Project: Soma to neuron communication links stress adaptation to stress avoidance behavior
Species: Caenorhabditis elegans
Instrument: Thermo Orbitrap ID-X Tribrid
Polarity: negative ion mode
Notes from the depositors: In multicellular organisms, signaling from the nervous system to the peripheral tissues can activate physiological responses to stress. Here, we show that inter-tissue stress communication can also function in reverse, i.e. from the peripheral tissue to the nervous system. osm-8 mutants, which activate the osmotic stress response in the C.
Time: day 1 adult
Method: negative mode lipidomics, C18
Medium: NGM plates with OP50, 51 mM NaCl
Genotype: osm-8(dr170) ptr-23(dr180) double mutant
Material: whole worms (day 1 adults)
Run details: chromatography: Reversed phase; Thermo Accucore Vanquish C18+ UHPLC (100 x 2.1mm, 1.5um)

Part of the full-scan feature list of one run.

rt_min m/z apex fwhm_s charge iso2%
1.75 507.030 1.8e5 21 1 25
1.75 476.278 1.4e5 9 - -
1.75 427.055 1.3e5 18 - -
1.75 453.156 8.4e4 11 - -
1.75 391.285 7.7e4 11 - -
1.75 313.181 5.1e4 9 - -
1.78 315.254 1.1e5 24 - -
1.78 301.217 8.3e4 14 - -
1.78 283.080 6.4e4 20 - -
1.78 455.265 4.5e4 43 - -
1.80 271.228 4.0e5 29 1 -
1.80 314.233 3.1e5 11 1 -
1.80 274.101 4.9e4 43 - -
1.80 522.113 4.7e4 17 - -
1.83 538.315 1.8e5 11 1 -
1.83 603.303 6.2e4 23 - -
1.85 302.233 2.2e5 11 - -
1.85 682.333 1.5e5 14 1 -
1.85 698.367 1.3e5 24 1 -
1.85 580.265 9.2e4 11 - -
1.85 526.293 8.4e4 11 - -
1.85 475.114 7.7e4 9 - -
1.85 337.150 4.6e4 12 - -
1.85 595.297 4.3e4 20 - -
1.88 383.138 3.9e5 12 1 10
1.88 296.223 4.6e4 8 - -
1.88 586.315 4.6e4 12 - -
1.90 317.212 2.9e5 24 1 -
1.90 324.116 8.1e4 12 - -
1.90 281.103 4.8e4 50 - -
1.90 416.237 4.3e4 58 - -
1.93 421.226 1.0e5 6 - -
1.96 276.160 6.5e4 11 - -
1.98 474.262 3.6e5 9 1 -
1.98 293.212 2.6e5 20 1 -
1.98 464.278 2.5e5 8 1 -
1.98 436.247 1.5e5 8 - -
2.01 501.099 2.5e5 15 1 -
2.01 526.315 2.1e5 9 1 -
2.01 462.262 1.1e5 6 - -
2.01 303.153 6.7e4 11 - -
2.01 405.249 6.3e4 18 - -
2.01 340.249 4.7e4 9 - -
2.01 513.306 4.4e4 20 - -
2.01 658.334 4.4e4 9 - -
2.03 526.257 1.2e5 8 - -
2.03 564.330 8.1e4 15 - -
2.03 365.109 5.7e4 21 - -
2.06 513.129 4.4e4 23 - -
2.06 302.985 4.4e4 21 - -
2.08 376.249 1.7e5 11 1 -
2.11 351.166 2.0e5 12 - -
2.11 325.184 1.2e5 15 - -
2.11 409.295 4.4e4 50 - -
2.13 293.179 3.8e5 8 - -
2.13 424.247 3.3e5 8 - -
2.13 321.243 1.2e5 27 - -
2.13 346.144 1.1e5 15 1 -
2.13 644.402 4.8e4 24 - -
2.16 450.262 2.3e5 9 - -
2.16 268.228 1.3e5 9 - -
2.16 309.170 4.9e4 61 - -
2.18 473.283 3.0e5 43 1 -
2.18 501.281 1.9e5 9 - -
2.18 352.249 1.8e5 12 - -
2.18 317.154 5.9e4 15 - -
2.18 360.174 4.7e4 84 - -
2.18 353.306 4.7e4 21 - -
2.21 372.275 2.1e5 11 - -
2.21 433.066 8.7e4 18 - -
2.21 750.398 8.2e4 15 - -
2.21 309.243 7.2e4 27 - -
2.21 756.408 5.1e4 26 - -
2.24 312.254 1.5e5 11 - -
2.24 353.152 1.2e5 11 - -
2.24 684.349 6.2e4 20 - -
2.24 310.239 5.0e4 11 - -
2.24 980.512 4.7e4 69 - -
2.24 726.398 4.6e4 38 - -
2.24 459.296 4.3e4 85 - -
2.26 257.212 1.1e5 29 - -
2.26 516.158 5.7e4 11 - -
2.26 489.138 5.1e4 6 - -
2.29 378.265 2.6e5 14 1 -
2.29 292.090 8.2e4 12 - -
2.31 353.233 4.5e4 11 - -
2.34 501.261 1.1e5 6 - -
2.34 379.143 6.7e4 14 - -
2.34 525.201 6.6e4 12 - -
2.34 694.393 5.2e4 9 - -
2.34 334.159 4.8e4 104 - -
2.34 605.354 4.4e4 15 - -
2.36 361.132 4.0e5 17 1 13
2.36 319.228 1.6e5 23 - -
2.36 433.317 9.8e4 17 - -
2.36 764.414 9.1e4 14 1 -
2.36 740.414 6.4e4 20 - -
2.36 622.333 5.1e4 6 - -
2.36 442.138 4.8e4 8 - -
2.36 582.281 4.5e4 17 - -
2.36 345.119 4.4e4 50 - -
2.39 250.145 1.3e5 9 - -
2.39 431.301 6.7e4 49 - -
2.39 418.216 5.1e4 81 - -
2.39 463.306 4.5e4 15 - -
2.41 489.268 2.2e5 9 1 -
2.41 575.108 1.2e5 12 - -
2.41 700.382 8.4e4 20 - -
2.41 528.273 5.9e4 15 - -
2.41 575.270 5.0e4 79 - -
2.41 497.384 4.7e4 20 - -
2.41 445.280 4.4e4 50 - -
2.41 455.265 4.4e4 18 - -
2.44 596.334 3.5e5 9 1 -
2.44 732.409 6.2e4 32 - -
2.44 814.450 5.1e4 26 - -
2.44 605.318 4.6e4 94 - -
2.44 591.338 4.5e4 78 - -
2.44 499.364 4.3e4 24 - -
2.46 558.281 1.2e5 11 - -
2.46 365.182 5.0e4 18 - -
2.46 327.108 4.5e4 18 - -
2.46 315.217 4.3e4 24 - -
2.49 565.067 1.3e5 9 - -
2.49 377.164 7.2e4 14 - -
2.49 445.295 5.8e4 14 - -
2.49 485.239 4.6e4 120 - -
2.51 532.304 2.0e5 8 - -
2.51 281.212 1.0e5 18 - -
2.51 660.349 8.4e4 9 - -
2.54 638.367 5.4e4 18 - -
2.54 323.150 4.6e4 18 - -
2.57 367.089 2.8e5 20 - -
2.57 339.199 1.3e5 12 - -
2.57 690.398 7.2e4 23 - -
2.57 439.342 5.0e4 23 - -
2.59 430.353 1.2e5 14 - -
2.59 620.356 1.0e5 6 - -
2.59 612.328 8.2e4 11 - -
2.59 288.292 4.8e4 17 - -
2.62 295.228 3.1e5 35 1 -
2.62 473.275 8.4e4 24 - -
2.64 676.382 8.7e4 26 - -
2.64 502.074 7.8e4 20 - -
2.67 273.186 2.7e5 17 - -
2.67 323.259 9.3e4 20 - -
2.67 283.247 4.4e4 9 - -
2.69 966.533 5.3e4 29 - -
2.69 441.249 4.4e4 90 - -
2.72 504.273 2.3e5 8 1 -
2.72 328.249 2.2e5 11 1 -
2.74 282.244 2.6e5 11 - -
2.74 318.220 1.5e5 11 - -
2.74 271.082 6.5e4 140 - -
2.74 982.527 5.5e4 64 - -
2.74 389.145 5.2e4 59 - -
2.77 501.074 1.7e5 44 - -
2.77 720.409 1.0e5 24 - -
2.77 301.160 8.6e4 14 - -
2.77 758.424 6.6e4 44 - -
2.77 381.263 5.8e4 24 - -
2.77 924.523 5.1e4 12 - -
2.77 389.290 4.9e4 32 - -
2.77 439.306 4.6e4 56 - -
2.79 546.281 9.8e4 12 - -
2.79 459.187 6.7e4 26 - -
2.79 483.332 4.6e4 79 - -
2.82 312.254 1.1e5 8 - -
2.82 598.313 1.0e5 9 - -
2.82 361.132 7.1e4 9 - -
2.82 372.275 5.4e4 11 - -
2.82 766.429 5.2e4 23 - -
2.82 439.110 5.1e4 9 - -
2.82 455.301 5.0e4 61 - -
2.84 536.299 2.4e5 8 - -
2.84 447.311 9.1e4 8 - -
2.84 702.398 8.5e4 20 - -
2.84 552.330 7.6e4 9 - -
2.84 545.296 6.4e4 44 - -
2.84 529.265 6.3e4 85 - -
2.84 491.213 6.2e4 119 - -
2.84 515.322 5.9e4 35 - -
2.84 455.228 5.7e4 70 - -
2.84 265.164 5.4e4 18 - -
2.84 607.333 5.3e4 18 - -
2.84 479.249 5.1e4 64 - -
2.84 475.327 5.0e4 6 - -
2.84 324.254 4.9e4 9 - -
2.84 437.202 4.5e4 37 - -
2.84 575.093 4.4e4 30 - -
2.84 730.352 4.4e4 8 - -
2.87 648.349 1.9e5 9 - -
2.87 599.220 1.2e5 6 - -
2.87 596.334 9.9e4 9 - -
2.87 348.175 8.9e4 14 - -
2.87 492.309 8.6e4 17 - -
2.87 515.126 8.3e4 24 - -
2.87 345.119 4.8e4 40 - -
2.90 487.255 2.3e5 12 1 -
2.90 397.135 2.1e5 11 - -
2.90 516.157 9.1e4 18 - -
2.90 501.343 7.8e4 12 - -
2.90 567.155 7.6e4 9 - -
2.90 559.276 5.3e4 111 - -
2.90 379.125 5.3e4 11 - -
2.90 519.317 5.2e4 29 - -
2.90 593.099 5.0e4 6 - -
2.90 388.205 4.9e4 37 - -
2.90 537.255 4.7e4 59 - -
2.92 330.265 4.0e5 12 1 -
2.92 752.434 1.2e5 11 1 -
2.92 301.175 8.6e4 11 - -
2.92 549.255 6.1e4 81 - -
2.92 258.106 5.4e4 122 - -
2.92 429.322 5.2e4 33 - -
2.92 376.169 5.1e4 108 - -
2.92 555.279 4.9e4 18 - -
2.92 529.301 4.8e4 46 - -
2.92 599.416 4.6e4 11 - -
2.95 362.186 3.2e5 11 - -
2.95 423.202 1.9e5 11 - -
2.95 603.339 1.4e5 12 1 -
2.95 337.143 1.3e5 11 - -
2.95 460.851 1.1e5 11 - -
2.95 340.293 7.8e4 38 - -
2.95 383.171 7.6e4 90 - -
2.95 320.259 7.4e4 12 - -
2.95 462.242 6.1e4 26 - -
2.95 485.275 5.9e4 14 - -
2.95 682.393 5.8e4 11 - -
2.95 535.312 5.3e4 20 - -
2.95 499.254 5.2e4 21 - -
2.95 557.369 5.1e4 14 - -
2.95 328.257 5.0e4 23 - -
2.95 589.359 4.9e4 17 - -
2.95 650.367 4.4e4 20 - -
2.97 264.160 2.8e5 24 - -
2.97 458.854 2.6e5 9 - -
2.97 456.856 2.1e5 11 - -
2.97 454.858 9.0e4 12 - -
2.97 490.293 7.4e4 6 - -
2.97 368.280 6.3e4 11 - -
2.97 668.378 6.2e4 9 - -
2.97 665.387 6.1e4 14 - -
2.97 575.307 6.0e4 90 - -
2.97 467.337 5.3e4 21 - -
2.97 603.302 5.0e4 69 - -
2.97 575.344 4.8e4 76 - -
2.97 311.113 4.6e4 110 - -
3.00 634.372 2.4e5 8 - -
3.00 597.289 2.2e5 17 1 -
3.00 389.327 1.8e5 11 - -
3.00 730.429 8.1e4 11 - -
3.02 339.290 2.7e5 76 - -
3.02 270.215 5.2e4 21 - -
3.05 664.382 1.6e5 17 - -
3.07 365.212 3.0e5 12 1 -
3.07 492.273 1.9e5 6 - -
3.07 417.300 9.7e4 9 - -
3.07 547.313 8.9e4 27 - -
3.07 530.288 8.5e4 6 - -
3.07 491.337 5.7e4 9 - -
3.07 742.429 5.4e4 23 - -
3.07 463.306 4.6e4 27 - -
3.07 477.322 4.4e4 9 - -
3.10 665.061 8.8e4 8 - -
3.10 507.332 8.1e4 12 - -
3.12 360.174 5.2e4 20 - -
3.15 734.424 2.3e5 12 1 -
3.15 436.152 1.3e5 12 - -
3.15 459.187 4.3e4 27 - -
3.17 425.185 1.3e5 12 - -
3.17 377.164 1.3e5 12 - -
3.17 958.528 6.4e4 64 - -
3.17 760.440 6.1e4 9 - -
3.17 577.323 4.7e4 20 - -
3.20 365.164 2.0e5 11 - -
3.20 573.330 1.3e5 12 1 -
3.20 547.276 7.7e4 40 - -
3.20 296.259 7.4e4 9 - -
3.20 373.259 6.3e4 23 - -
3.20 346.158 5.9e4 126 - -
3.20 359.243 5.6e4 67 - -
3.20 589.323 5.1e4 44 - -
3.23 560.296 3.6e5 8 - -
3.23 1006.684 1.9e5 6 - -
3.23 369.155 7.7e4 58 - -
3.23 666.398 7.4e4 9 - -
3.23 429.176 6.9e4 44 - -
3.23 545.260 6.8e4 46 - -
3.23 342.265 6.6e4 17 - -
3.23 563.271 6.2e4 26 - -
3.23 441.212 5.6e4 119 - -
3.23 369.228 5.4e4 29 - -
3.23 415.160 5.1e4 120 - -
3.23 589.286 4.9e4 24 - -
3.25 367.228 1.6e5 8 - -
3.25 646.372 7.8e4 12 - -
3.25 390.185 5.6e4 98 - -
3.25 309.171 5.3e4 27 - -
3.25 288.998 5.0e4 12 - -
3.28 669.408 2.2e5 11 1 -
3.28 662.365 1.0e5 11 - -
3.28 566.346 9.2e4 9 - -
3.28 411.275 8.9e4 23 - -
3.28 559.312 7.0e4 59 - -
3.28 561.328 5.6e4 21 - -
3.28 652.382 5.3e4 12 - -
3.28 284.122 5.0e4 12 - -
3.30 381.141 3.0e5 12 - -
3.30 573.390 1.9e5 9 - -
3.30 1115.796 1.8e5 6 - -
3.30 1108.752 1.5e5 6 1 -
3.30 513.369 1.4e5 8 - -
3.30 443.301 6.4e4 37 - -
3.30 515.249 6.2e4 82 - -
3.30 383.207 6.0e4 23 - -
3.30 274.101 5.5e4 88 - -
3.30 376.205 5.2e4 23 - -
3.30 557.333 4.4e4 17 - -
3.30 323.150 4.3e4 18 - -
3.33 310.239 2.0e5 9 - -
3.33 549.291 7.6e4 67 - -
3.33 387.238 6.8e4 35 - -
3.33 708.409 6.6e4 30 - -
3.33 529.301 4.4e4 11 - -
3.35 682.393 1.2e5 9 - -
3.35 402.286 1.1e5 11 - -
3.35 381.204 9.5e4 6 - -
3.35 766.450 7.4e4 8 - -
3.35 515.322 7.4e4 14 - -
3.35 478.238 4.9e4 11 - -
3.35 358.195 4.9e4 33 - -
3.35 473.202 4.8e4 73 - -
3.35 463.254 4.8e4 33 - -
3.38 367.089 2.0e5 11 - -
3.38 344.280 1.5e5 9 - -
3.38 447.064 1.2e5 15 - -
3.38 339.144 8.2e4 62 - -
3.38 457.157 7.4e4 8 - -
3.38 638.367 7.3e4 8 - -
3.38 501.234 6.3e4 126 - -
3.38 457.208 5.9e4 125 - -
3.38 531.244 5.0e4 122 - -
3.40 263.201 2.2e5 11 - -
3.40 506.325 8.3e4 17 - -
3.40 501.306 6.9e4 94 - -
3.40 545.333 4.9e4 11 - -
3.40 543.317 4.4e4 6 - -
3.43 560.297 1.6e5 6 - -
3.43 285.243 1.2e5 21 - -
3.43 585.330 8.1e4 9 - -
3.43 976.539 6.2e4 41 - -
3.43 310.202 4.7e4 11 - -
3.45 760.439 6.7e4 12 - -
3.45 419.265 6.6e4 58 - -
3.45 367.248 6.3e4 27 - -
3.45 397.223 5.5e4 61 - -
3.45 455.265 5.0e4 43 - -
3.45 597.437 4.6e4 12 - -
3.48 461.311 1.5e5 6 - -
3.48 325.238 1.2e5 58 - -
3.48 357.264 1.0e5 27 - -
3.48 716.414 6.4e4 21 - -
3.48 665.387 5.3e4 15 - -
3.48 391.233 4.9e4 136 - -
3.50 319.228 3.3e5 9 - -
3.50 437.290 2.9e5 18 1 -
3.50 575.093 1.6e5 20 1 -
3.50 340.293 1.5e5 44 - -
3.50 704.413 1.4e5 21 - -
3.50 606.377 1.3e5 8 - -
3.50 341.233 1.3e5 164 - -
3.50 621.358 1.2e5 6 - -
3.50 724.440 1.2e5 8 - -
3.50 361.132 1.2e5 9 - -
3.50 774.455 1.2e5 14 - -
3.50 299.222 1.0e5 40 - -
3.50 624.332 9.6e4 6 - -
3.50 942.533 8.2e4 34 - -
3.50 422.156 6.9e4 9 - -
3.50 393.176 5.5e4 14 - -
3.53 507.332 2.7e5 6 - -
3.53 513.128 2.2e5 12 - -
3.53 283.228 2.1e5 120 - -
3.53 576.330 1.4e5 8 - -
3.53 329.233 1.4e5 44 - -
3.53 399.275 1.1e5 41 - -
3.53 387.275 9.6e4 18 - -
3.53 397.186 8.7e4 64 - -
3.53 469.317 6.9e4 49 - -
3.53 555.390 6.4e4 8 - -
3.53 874.470 6.2e4 12 - -
3.56 447.311 2.8e5 9 - -
3.56 313.238 2.6e5 23 - -
3.56 369.264 1.0e5 56 - -
3.56 457.317 8.1e4 12 - -
3.56 280.236 8.1e4 23 - -
3.56 491.285 7.6e4 14 - -
3.58 451.200 4.0e5 8 - -
